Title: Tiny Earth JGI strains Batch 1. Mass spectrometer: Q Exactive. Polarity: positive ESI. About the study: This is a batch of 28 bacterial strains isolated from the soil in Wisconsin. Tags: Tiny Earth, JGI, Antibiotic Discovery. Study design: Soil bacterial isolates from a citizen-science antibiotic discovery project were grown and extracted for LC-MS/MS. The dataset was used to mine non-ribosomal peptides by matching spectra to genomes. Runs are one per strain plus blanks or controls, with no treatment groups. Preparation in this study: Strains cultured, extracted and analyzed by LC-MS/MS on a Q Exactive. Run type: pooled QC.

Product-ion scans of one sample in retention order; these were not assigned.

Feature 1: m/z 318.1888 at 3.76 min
top: 70.0670, 102.0935
high: 84.0828, 86.0984, 116.0728, 129.1046, 136.0642, 136.0780, 229.1585, 316.2168
mid: 62.0618, 72.0826, 73.0487, 84.0464, 91.0594, 98.9774, 104.0549, 110.0735, 120.0831, 123.1191, 130.0674, 147.0789, 213.1269, 215.1426, 235.1480, 244.1331, 263.1433
low: 56.0512, 71.0704, 103.0968, 115.0888, 149.0259, 183.1524, 230.1622, 244.1694, 261.1276

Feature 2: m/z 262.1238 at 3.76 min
top: 70.0669, 136.0778
high: 86.0983, 102.0933, 181.0999
mid: 72.0825, 84.0462, 84.0826, 98.0620, 107.0511, 110.0733, 116.0726, 120.0828, 123.1189, 129.1044, 136.0641, 137.0811, 155.0839, 197.1315, 225.1267, 229.1581, 233.1319, 235.1476, 244.1327
low: 71.0702, 87.1016, 91.0561, 104.0548, 113.0730, 125.0731, 130.0672, 147.0463, 154.0761, 182.1034, 213.1266, 215.1423

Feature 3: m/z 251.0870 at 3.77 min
top: 70.0669, 136.0778
high: 86.0983, 181.1000
mid: 72.0825, 84.0463, 84.0826, 98.0620, 102.0933, 107.0512, 110.0733, 116.0727, 120.0829, 125.0731, 129.1044, 136.0641, 137.0812, 155.0840, 197.1316, 225.1268, 229.1581
low: 71.0702, 87.1016, 104.0548, 123.1190, 130.0672, 147.0464, 149.0257, 154.0761, 158.0626, 182.1035, 213.1267, 215.1424, 233.1320, 235.1476, 244.1328

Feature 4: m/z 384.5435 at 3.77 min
top: 70.0671
high: 84.0828, 86.0985, 110.0735, 116.0729, 129.1047, 136.0781, 229.1586
mid: 72.0827, 73.0487, 84.0464, 91.0594, 104.0550, 120.0831, 183.1525, 213.1271, 215.1428, 230.1625, 235.1481, 244.1333, 263.1435, 285.0144, 317.0862
low: 56.0512, 71.0704, 98.9775, 101.0731, 115.0889, 136.0643, 147.0790, 149.0260, 203.1062, 211.1478, 244.1695, 245.1174, 261.1277

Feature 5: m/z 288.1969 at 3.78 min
top: 70.0669, 136.0779
high: 86.0983, 261.1273
mid: 72.0826, 84.0463, 84.0827, 98.0620, 102.0934, 107.0512, 110.0733, 116.0727, 120.0829, 129.1045, 136.0642, 137.0812, 154.0761, 155.0840, 229.1582, 244.1329, 262.1309
low: 71.0703, 91.0561, 104.0549, 113.0730, 119.0513, 123.1190, 130.0673, 147.0464, 147.0788, 213.1268, 215.1425, 233.1321, 235.1477, 263.1434, 264.1354

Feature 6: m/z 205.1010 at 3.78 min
top: 70.0669, 86.0983, 181.1000, 197.1315
high: 72.0825, 136.0779
mid: 62.0618, 84.0463, 84.0826, 98.0620, 98.9773, 102.0933, 107.0511, 116.0727, 116.9880, 120.0829, 124.1142, 125.0731, 129.1044, 130.0673, 136.0640, 144.0831, 155.0840, 169.1362, 182.1035, 198.1351
low: 71.0703, 87.1016, 100.0777, 110.0733, 129.0680, 132.9604, 137.0812, 141.1408, 144.9998, 158.0625

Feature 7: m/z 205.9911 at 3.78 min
top: 70.0669, 86.0983, 181.1000, 197.1315
high: 72.0825, 136.0778
mid: 62.0617, 84.0463, 84.0826, 98.0620, 98.9773, 102.0933, 107.0511, 116.0727, 116.9880, 120.0829, 125.0731, 129.1044, 130.0673, 136.0640, 144.0831, 155.0839, 169.1362, 182.1035, 198.1350
low: 71.0702, 87.1016, 110.0733, 124.1142, 129.0680, 132.9604, 137.0811, 141.1408, 144.9998, 153.1046, 158.0625

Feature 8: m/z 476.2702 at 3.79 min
top: 70.0671
high: 229.1587
mid: 72.0827, 84.0464, 84.0828, 86.0985, 104.0551, 110.0736, 116.0729, 120.0832, 129.1047, 136.0782, 147.0791, 183.1525, 203.1063, 244.1334
low: 56.0513, 71.0704, 74.0620, 101.0732, 112.0892, 115.0889, 136.0643, 185.0955, 211.1479, 213.1272, 215.1429, 217.1222, 217.1378, 227.1066, 230.1625, 244.1695, 245.1175, 263.1436, 264.1361, 314.1763

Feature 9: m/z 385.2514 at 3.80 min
top: 70.0670
high: 84.0828, 86.0984, 129.1046, 229.1586
mid: 72.0827, 73.0487, 84.0464, 91.0594, 104.0550, 110.0735, 116.0729, 120.0831, 136.0781, 183.1524, 215.1427, 235.1480, 244.1332, 317.0860
low: 56.0512, 71.0704, 98.9774, 101.0731, 136.0643, 147.0790, 149.0260, 203.1062, 211.1478, 213.1270, 230.1623, 244.1696, 245.1175, 263.1434, 264.1358, 285.0142, 298.1113

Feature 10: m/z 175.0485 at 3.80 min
top: 70.0669, 98.9772
high: 72.0825, 86.0982, 116.9879, 136.0777
mid: 84.0462, 98.0619, 101.0102, 116.0726, 119.0209, 120.0828, 129.1043, 130.0672, 132.9603, 136.0639, 144.0830, 146.0622, 155.0838, 169.1361
low: 62.0617, 71.0702, 84.0826, 102.0932, 107.0510, 125.0730, 129.0679, 134.9986, 137.0811, 144.9996, 149.0256, 150.9711, 158.0624, 158.9989, 161.0319, 163.0206

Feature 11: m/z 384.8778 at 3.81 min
top: 70.0670
high: 84.0828, 86.0984, 129.1046, 136.0781, 229.1586
mid: 72.0827, 73.0487, 84.0464, 91.0594, 104.0550, 110.0735, 116.0729, 120.0831, 183.1524, 215.1427, 235.1480, 244.1333, 317.0861
low: 56.0512, 71.0704, 98.9775, 101.0731, 102.0935, 115.0889, 136.0643, 147.0790, 203.1062, 213.1271, 230.1622, 244.1695, 245.1173, 263.1434, 264.1358, 285.0143, 298.1115

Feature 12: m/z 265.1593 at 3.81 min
top: 70.0669, 136.0778
high: 86.0983, 181.1000, 261.1272
mid: 72.0825, 84.0463, 84.0826, 98.0620, 102.0933, 107.0512, 110.0733, 116.0727, 120.0829, 125.0731, 129.1044, 136.0641, 137.0812, 155.0840, 197.1316, 225.1268, 229.1581, 262.1308
low: 71.0702, 73.0486, 87.1016, 104.0548, 130.0672, 147.0464, 154.0761, 182.1035, 215.1424, 233.1319, 235.1476, 244.1328, 263.1435
